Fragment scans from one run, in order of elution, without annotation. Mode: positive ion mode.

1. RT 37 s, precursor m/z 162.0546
strong (>30%): 162.051
medium (5-30%): 87.058 113.964 116.044 124.965 134.054 139.981 144.042 148.035 152.018

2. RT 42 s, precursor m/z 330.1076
strong (>30%): 321.101 330.105
medium (5-30%): 96.086 108.073 124.026 124.995 132.060 148.038 160.037 181.081 200.997 203.024 218.010 226.889 295.068 303.070 303.195 312.119

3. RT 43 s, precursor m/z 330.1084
strong (>30%): 321.100 330.107
medium (5-30%): 81.028 85.026 133.017 144.001 148.038 149.137 186.939 190.875 199.026 211.045 224.087 228.129 253.027 263.079 274.032 300.089

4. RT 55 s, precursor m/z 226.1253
strong (>30%): 103.037 163.095 209.102
medium (5-30%): 77.059 87.042 89.055 117.980 147.059 151.016 151.096 161.022 162.919 164.100 179.067 210.105

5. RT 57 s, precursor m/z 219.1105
strong (>30%): 84.956 142.082 173.100 202.113 217.102 219.108
medium (5-30%): 83.082 124.072 132.956 132.990 176.050 184.084

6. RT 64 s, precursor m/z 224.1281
strong (>30%): 165.053 224.126
medium (5-30%): 81.068 84.043 84.957 121.028 136.934 149.028 159.971 166.063 177.980 203.014

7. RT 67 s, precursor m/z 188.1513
strong (>30%): 89.938 114.090 128.102 131.117 136.066 145.131 159.967 166.976 169.121 170.959 188.154
medium (5-30%): 89.959 114.959 118.966 142.963

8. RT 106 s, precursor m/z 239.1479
strong (>30%): 89.058 133.085 239.151
medium (5-30%): 134.080 135.085 151.098 163.881 177.109 221.138
weak (<5%): 90.060 130.086 170.964 195.127 204.927 221.127

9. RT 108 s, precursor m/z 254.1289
strong (>30%): 89.057 103.037 133.085 207.125 239.149
medium (5-30%): 87.044 107.073 121.084 131.069 151.094 163.098 177.112 195.128 235.121 254.130
weak (<5%): 104.040 119.071 147.063

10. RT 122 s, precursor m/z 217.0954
strong (>30%): 137.057 144.009 144.077 172.034 177.011
medium (5-30%): 156.102 195.056 195.972 199.089

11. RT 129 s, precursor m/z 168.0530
strong (>30%): 168.053
medium (5-30%): 84.959 113.034 125.993 126.044 139.051 143.994 146.047 151.098 162.010
weak (<5%): 100.986 126.969 148.058 151.023 153.966 163.026 164.008

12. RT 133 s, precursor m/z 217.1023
strong (>30%): 217.103
medium (5-30%): 83.087 84.957 134.027 155.067 171.030 172.071 202.045 209.059

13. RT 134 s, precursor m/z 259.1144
strong (>30%): 259.114
medium (5-30%): 147.045 159.138 227.062 236.953 237.111 252.886
weak (<5%): 154.931 230.239

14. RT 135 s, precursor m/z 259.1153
strong (>30%): 259.113
medium (5-30%): 81.056 83.085 121.085 125.077 133.101 142.052 147.062 181.084 206.136 228.061 232.152 240.908 248.899 253.054 254.957 257.193

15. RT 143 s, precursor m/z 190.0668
strong (>30%): 190.067
medium (5-30%): 134.982 135.048 139.051 143.085 149.080 161.062 174.027

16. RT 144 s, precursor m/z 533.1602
strong (>30%): 437.233
medium (5-30%): 164.069 222.870 239.047 251.020 290.126 298.014 329.145 366.262 378.850 384.976 437.183 438.247 451.210 453.203 454.214 470.113 531.211

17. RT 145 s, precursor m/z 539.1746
strong (>30%): 539.175
medium (5-30%): 107.050 150.930 221.131 239.083 376.126 385.064 392.109 433.107 437.246 439.244 460.998 490.109
weak (<5%): 312.817 372.990 396.690 419.225 536.172

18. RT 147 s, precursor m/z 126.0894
strong (>30%): 126.091
medium (5-30%): 79.053 84.042 84.958 102.970

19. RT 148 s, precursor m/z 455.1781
strong (>30%): 409.174 453.236
medium (5-30%): 115.084 181.040 189.042 207.052 244.030 251.080 271.030 277.089 303.108 321.129 334.099 360.889 365.147 367.171 407.985 410.183

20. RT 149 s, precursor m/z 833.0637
strong (>30%): 293.013
medium (5-30%): 294.016 295.007 563.040
weak (<5%): 271.033 293.101 296.014 311.027 312.028 564.031 565.037 566.036 582.045 753.298 779.957

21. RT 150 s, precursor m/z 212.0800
strong (>30%): 183.077 212.079
medium (5-30%): 139.050 148.057 149.059 161.065 168.051 174.076 190.067
weak (<5%): 100.987 126.040 135.050 143.995 159.032 163.112 193.999 205.968 207.052

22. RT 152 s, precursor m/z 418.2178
strong (>30%): 103.038 191.091 353.181 399.185 416.213
medium (5-30%): 87.042 89.059 103.073 131.069 133.083 147.063 163.094 235.116 279.143 323.169 354.185 363.163 400.188

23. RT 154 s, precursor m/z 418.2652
strong (>30%): 89.061 103.038 191.090 353.174 399.187 416.210
medium (5-30%): 131.068 133.084 147.065 207.121 235.113 265.121 279.142 295.169 300.095 323.171 363.160 400.183

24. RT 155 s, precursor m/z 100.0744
strong (>30%): 100.073
medium (5-30%): 91.086

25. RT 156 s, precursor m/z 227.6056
strong (>30%): 161.065 183.078 205.092 207.051
medium (5-30%): 126.043 142.998 150.115 163.030 184.084 189.045 190.041 196.090 200.985 205.059 206.099 209.050 225.063 226.100

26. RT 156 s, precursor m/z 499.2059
strong (>30%): 453.201
medium (5-30%): 147.081 207.050 215.032 224.018 251.077 254.069 277.096 315.053 343.048 349.688 372.061 432.070 453.121 454.189 456.212 470.091 479.251

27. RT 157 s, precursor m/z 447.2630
strong (>30%): 103.038 133.084 429.233
medium (5-30%): 87.042 89.058 131.070 147.064 177.112 191.090 235.115 430.237 447.263
weak (<5%): 175.094 221.138 279.144 323.167 383.227 393.209

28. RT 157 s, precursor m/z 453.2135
strong (>30%): 451.215
medium (5-30%): 393.210 453.212
weak (<5%): 394.212

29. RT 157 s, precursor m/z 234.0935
strong (>30%): 234.094
medium (5-30%): 146.040 161.065 163.024 181.066 183.075 205.091 207.054 221.077
weak (<5%): 115.073 131.001 189.041 190.078 195.104 212.960 214.885 216.125 217.067

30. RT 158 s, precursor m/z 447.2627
strong (>30%): 103.038 429.232
medium (5-30%): 87.042 89.058 133.085 147.064 177.112 191.089 235.117 383.226 430.235 447.263
weak (<5%): 131.069 134.089 175.095 221.138 411.223 431.237

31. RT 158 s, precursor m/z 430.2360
strong (>30%): 89.058 133.085 415.254
medium (5-30%): 87.042 103.038 131.068 175.096 177.111 191.089 221.137 235.118 416.257 430.235
weak (<5%): 119.069 147.065 265.163 327.201 371.225

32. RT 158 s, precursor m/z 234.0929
strong (>30%): 234.093
medium (5-30%): 126.043 127.973 139.047 152.059 155.033 161.063 163.026 174.069 180.942 183.018 183.074 184.074 189.044 203.080 205.092 212.082 226.957

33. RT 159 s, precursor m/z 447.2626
strong (>30%): 103.038 133.085 429.232
medium (5-30%): 87.043 89.058 131.069 147.064 177.111 191.090 235.116 430.235 447.264
weak (<5%): 121.086 175.096 221.140 383.225 393.207 411.210

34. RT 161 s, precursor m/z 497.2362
strong (>30%): 497.234
medium (5-30%): 495.245
weak (<5%): 140.065 175.083 207.096 284.177 299.045 347.137 373.004 415.119 419.102 434.112 451.151 473.043 474.285 474.722 475.023 494.519

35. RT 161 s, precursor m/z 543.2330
strong (>30%): 497.221
medium (5-30%): 189.022 189.044 207.060 251.076 277.089 283.188 285.117 334.970 345.117 359.203 382.234 395.013 481.262 498.224 517.094 518.211 541.293

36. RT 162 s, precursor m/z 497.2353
strong (>30%): 495.242 497.235
weak (<5%): 138.052 140.092 218.028 248.920 258.087 267.076 286.148 299.072 334.884 358.988 396.101 423.052 453.215 459.232 494.111 495.162

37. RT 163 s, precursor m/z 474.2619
strong (>30%): 89.058 133.085 459.279
medium (5-30%): 177.111 221.137 460.284
weak (<5%): 87.042 90.062 103.038 131.069 134.089 175.096 178.114 265.164 309.191 327.200 371.227 415.253

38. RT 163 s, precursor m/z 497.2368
strong (>30%): 495.241
medium (5-30%): 437.235 497.241
weak (<5%): 438.241

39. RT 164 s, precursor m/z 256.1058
strong (>30%): 256.108
medium (5-30%): 120.025 125.036 141.051 146.039 160.082 161.068 168.061 174.071 183.078 186.238 196.081 204.078 205.004 212.082 218.106 221.071 239.153

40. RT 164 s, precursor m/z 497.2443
strong (>30%): 495.241
medium (5-30%): 437.234
weak (<5%): 438.236 497.243

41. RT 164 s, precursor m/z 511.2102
strong (>30%): 509.220 511.212
medium (5-30%): 393.206 451.217
weak (<5%): 126.052 215.085 233.067 235.877 251.082 277.095 287.020 381.805 402.069 452.169 452.229 453.197 495.133 509.146

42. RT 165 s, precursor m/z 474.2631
strong (>30%): 89.058 103.037 133.085 177.111 459.279
medium (5-30%): 87.043 134.088 147.064 221.136 235.117 265.166 460.282 474.263
weak (<5%): 131.066 178.119 371.223 415.250 427.253

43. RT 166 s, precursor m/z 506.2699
strong (>30%): 103.038 487.239 504.264
medium (5-30%): 89.058 103.073 131.069 133.086 147.063 177.110 191.091 235.116 279.142 323.163 393.205 441.230 451.213 488.241 506.269

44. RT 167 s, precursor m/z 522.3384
strong (>30%): 89.058 133.085 503.306 520.332
medium (5-30%): 177.111 221.138 504.309 522.337
weak (<5%): 87.043 90.062 131.069 134.088 175.095 265.162 309.190 415.254 459.280 505.310

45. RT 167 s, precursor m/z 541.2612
strong (>30%): 541.260
medium (5-30%): 539.266
weak (<5%): 130.049 189.086 245.029 323.164 325.192 339.071 358.803 361.855 379.157 408.209 444.232 481.263 505.088 507.987 523.120 523.266

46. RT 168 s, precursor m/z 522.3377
strong (>30%): 89.058 133.085 503.306 520.332
medium (5-30%): 177.111 221.138 504.309 505.312 522.339
weak (<5%): 87.042 90.062 131.069 134.088 175.096 265.162 309.189 415.252 459.278

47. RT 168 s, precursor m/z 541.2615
strong (>30%): 539.268
medium (5-30%): 481.258 541.263
weak (<5%): 389.178 482.264

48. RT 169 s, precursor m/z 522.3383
strong (>30%): 89.059 133.085 503.306 520.332
medium (5-30%): 177.111 221.138 504.310
weak (<5%): 87.043 90.062 131.071 134.087 175.095 265.162 309.189 415.256 459.278 505.314 522.339

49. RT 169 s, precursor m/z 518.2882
strong (>30%): 89.058 133.084 503.306
medium (5-30%): 87.042 103.037 177.112 221.139 504.309
weak (<5%): 131.069 147.064 178.114 191.092 235.115 265.161 309.190 353.212 459.281 518.287

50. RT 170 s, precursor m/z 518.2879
strong (>30%): 89.059 133.084 503.305
medium (5-30%): 87.043 103.038 177.111 221.136 504.305
weak (<5%): 134.088 147.063 191.091 219.123 235.116 265.161 353.211 415.256 459.282 518.290

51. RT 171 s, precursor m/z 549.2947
strong (>30%): 103.038 531.264 549.293
medium (5-30%): 87.042 89.058 103.074 119.070 131.069 133.085 147.063 191.092 235.116 279.143 437.237 485.257 486.265 495.243 532.268

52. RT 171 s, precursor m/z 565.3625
strong (>30%): 89.058 133.085 547.333 565.362
medium (5-30%): 177.110 221.139 548.336 549.340
weak (<5%): 87.042 90.063 131.070 134.088 175.096 265.165 309.194 353.216 459.276 503.306

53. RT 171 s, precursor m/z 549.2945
strong (>30%): 89.058 103.038 133.085 177.111 531.264 547.332
medium (5-30%): 87.042 131.069 134.089 147.063 191.091 221.139 235.116 265.163 485.261 495.242 532.266 549.295

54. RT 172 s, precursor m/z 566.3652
strong (>30%): 547.333 564.359
medium (5-30%): 89.058 133.085 177.111 548.336 566.365
weak (<5%): 87.043 90.062 131.069 134.088 175.095 221.137 265.162 309.190 353.216 503.306 549.339

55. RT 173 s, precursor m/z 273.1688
strong (>30%): 273.166
medium (5-30%): 80.052 89.055 133.080 146.095 149.095 177.105 198.995 229.035 233.068 236.909 271.162
weak (<5%): 245.133 255.020 262.887

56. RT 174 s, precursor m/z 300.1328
strong (>30%): 300.131
medium (5-30%): 159.047 161.061 162.992 168.052 174.070 174.088 181.040 181.059 189.041 205.090 218.090 222.041 226.167 227.103 233.067 249.116 271.122

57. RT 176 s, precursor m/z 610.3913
strong (>30%): 591.359 608.385
medium (5-30%): 89.058 133.084 177.111 592.362 610.391
weak (<5%): 87.043 131.069 134.088 175.095 178.114 221.137 265.163 547.329 593.364

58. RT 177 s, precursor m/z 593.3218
strong (>30%): 89.058 103.038 133.085 177.111 591.358
medium (5-30%): 87.043 131.069 134.088 147.065 175.094 221.138 265.165 309.187 539.267 547.332 575.290 593.321
weak (<5%): 371.221

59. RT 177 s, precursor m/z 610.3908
strong (>30%): 591.358 608.385
medium (5-30%): 89.058 133.085 177.111 592.361 610.390
weak (<5%): 87.043 131.068 134.088 175.095 221.137 265.165 309.191 593.364

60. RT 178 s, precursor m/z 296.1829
strong (>30%): 89.058 124.082 133.086 155.098
medium (5-30%): 80.053 91.075 102.067 177.112 199.125 200.126 223.154 234.109 235.050 235.084 243.016 269.012 280.191 289.134

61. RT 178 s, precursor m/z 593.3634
strong (>30%): 89.058 133.085 177.111 591.358
medium (5-30%): 87.043 103.038 131.069 221.137 265.164 309.190 547.335 575.292 593.362
weak (<5%): 90.062 175.095 178.117 283.173 353.214

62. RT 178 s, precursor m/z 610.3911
strong (>30%): 89.059 133.085 591.359 608.385
medium (5-30%): 177.111 592.361 610.389
weak (<5%): 87.044 90.062 117.090 131.072 134.088 175.094 221.137 265.163 283.175 397.243 593.367

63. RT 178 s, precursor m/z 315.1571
strong (>30%): 315.155
medium (5-30%): 133.082 145.016 174.073 177.112 188.109 189.043 199.125 207.058 218.100 227.103 251.082 266.038 271.129 293.146 307.171
weak (<5%): 265.176 281.176

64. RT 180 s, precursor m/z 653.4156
strong (>30%): 89.058 133.084 177.111 635.385 653.415
medium (5-30%): 87.042 134.088 175.095 221.136 636.390 637.392
weak (<5%): 90.062 107.067 131.069 219.124 265.164 353.215 485.296

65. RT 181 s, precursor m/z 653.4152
strong (>30%): 89.058 133.085 635.385 653.414
medium (5-30%): 177.112 221.137 636.391 637.393
weak (<5%): 87.043 131.069 134.088 175.096 178.112 265.166 309.187 353.218 397.242 591.356

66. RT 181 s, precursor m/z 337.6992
strong (>30%): 89.058 133.086 144.077 177.110 188.104 315.155
medium (5-30%): 166.089 189.039 196.085 207.054 210.114 218.100 221.135 232.122 233.072 251.085 277.096 329.181

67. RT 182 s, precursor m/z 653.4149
strong (>30%): 89.059 133.085 635.385 653.416
medium (5-30%): 87.043 177.111 221.135 265.164 636.386
weak (<5%): 90.062 131.069 134.087 175.096 309.188 327.198 353.216 591.358 637.389

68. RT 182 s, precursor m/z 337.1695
strong (>30%): 337.170
medium (5-30%): 89.059 133.087 144.075 164.068 166.088 177.109 188.104 221.138 233.063 277.093 318.196 329.188
weak (<5%): 124.084 182.085 210.115 218.096 315.148

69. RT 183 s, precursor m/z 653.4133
strong (>30%): 89.058 133.084 177.110 635.384 636.392 653.416
medium (5-30%): 87.041 103.038 131.070 134.087 178.115 637.388
weak (<5%): 90.061 175.097 221.134 353.216 441.271 651.369

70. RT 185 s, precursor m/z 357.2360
strong (>30%): 89.058 133.085 340.209
medium (5-30%): 80.052 144.077 151.093 155.099 177.112 188.101 189.040 199.123 210.110 221.139 240.105 243.154 340.713 341.210 351.208

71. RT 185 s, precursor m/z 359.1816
strong (>30%): 89.058 133.085 166.089 177.112 359.182
medium (5-30%): 80.052 144.076 155.099 188.100 199.127 210.116 221.140 232.125 254.141 337.176 340.209 340.704 351.202

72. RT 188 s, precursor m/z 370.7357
strong (>30%): 89.058 133.085 155.098 177.111 221.138
medium (5-30%): 80.055 87.044 102.067 107.068 124.079 166.090 199.124 239.149 243.149 265.163 340.211 362.220 369.182

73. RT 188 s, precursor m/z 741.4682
strong (>30%): 89.058 133.085 723.437 741.468
medium (5-30%): 87.042 177.110 724.439
weak (<5%): 90.061 107.071 117.092 131.069 133.061 178.116 265.163 309.183 353.217 529.335 725.461

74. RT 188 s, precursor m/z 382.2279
strong (>30%): 89.058 133.085 144.076 166.089 177.110 210.116
medium (5-30%): 90.059 188.105 221.136 232.131 251.083 254.137 276.171 351.196 359.183 363.222 373.210 373.716

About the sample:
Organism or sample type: Homo sapiens
Instrument: maXis
Study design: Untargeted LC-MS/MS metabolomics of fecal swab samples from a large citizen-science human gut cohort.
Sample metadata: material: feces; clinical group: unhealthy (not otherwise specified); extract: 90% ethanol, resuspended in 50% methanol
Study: AmericanGut3K dataset
